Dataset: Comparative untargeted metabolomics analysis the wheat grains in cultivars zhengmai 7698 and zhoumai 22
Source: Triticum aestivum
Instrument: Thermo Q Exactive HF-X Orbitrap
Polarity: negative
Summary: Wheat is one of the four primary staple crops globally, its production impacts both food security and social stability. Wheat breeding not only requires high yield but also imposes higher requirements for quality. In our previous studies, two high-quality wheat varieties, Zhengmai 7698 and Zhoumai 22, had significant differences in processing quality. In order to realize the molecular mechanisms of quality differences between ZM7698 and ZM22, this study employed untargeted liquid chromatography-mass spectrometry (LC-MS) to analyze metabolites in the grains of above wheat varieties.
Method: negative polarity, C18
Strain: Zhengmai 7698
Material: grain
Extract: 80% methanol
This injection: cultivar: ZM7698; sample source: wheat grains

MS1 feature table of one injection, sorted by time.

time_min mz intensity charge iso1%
1.45 133.0232 1.9e6 - -
1.45 471.1547 1.8e6 - -
1.45 350.0881 1.7e6 - -
1.45 116.0705 1.5e6 - -
1.45 799.2736 1.5e6 - -
1.46 341.1406 4.6e6 - -
1.46 503.2186 4.5e6 - -
1.46 1056.8182 2.9e6 - -
1.46 341.0494 2.8e6 - -
1.46 153.0548 2.7e6 - -
1.46 197.0449 2.5e6 - -
1.46 538.9157 2.3e6 - -
1.46 190.9726 2.2e6 - -
1.46 504.1223 2.1e6 - -
1.46 665.1482 1.9e6 - -
1.46 678.2118 1.4e6 - -
1.46 637.1523 1.2e6 - -
1.47 340.9947 6.2e6 - -
1.47 241.0352 5.6e6 - -
1.47 142.0499 5.0e6 - -
1.47 502.9616 4.2e6 - -
1.47 132.9857 4.1e6 - -
1.47 1105.3067 3.0e6 - -
1.47 386.9796 2.0e6 - -
1.47 548.9385 1.9e6 - -
1.47 376.9553 1.8e6 - -
1.47 114.0297 1.8e6 - -
1.47 727.2156 1.5e6 - -
1.47 684.1946 1.4e6 - -
1.47 267.0652 1.4e6 - -
1.47 806.7022 1.2e6 - -
1.48 309.1123 4.7e6 - -
1.48 344.1166 4.5e6 - -
1.48 690.2099 3.9e6 - -
1.48 182.0452 2.5e6 - -
1.48 1308.3983 1.5e6 2 109
1.48 663.2013 1.5e6 - -
1.48 664.2314 1.4e6 - -
1.49 1137.8432 1.8e6 - -
1.49 976.2916 1.7e6 - -
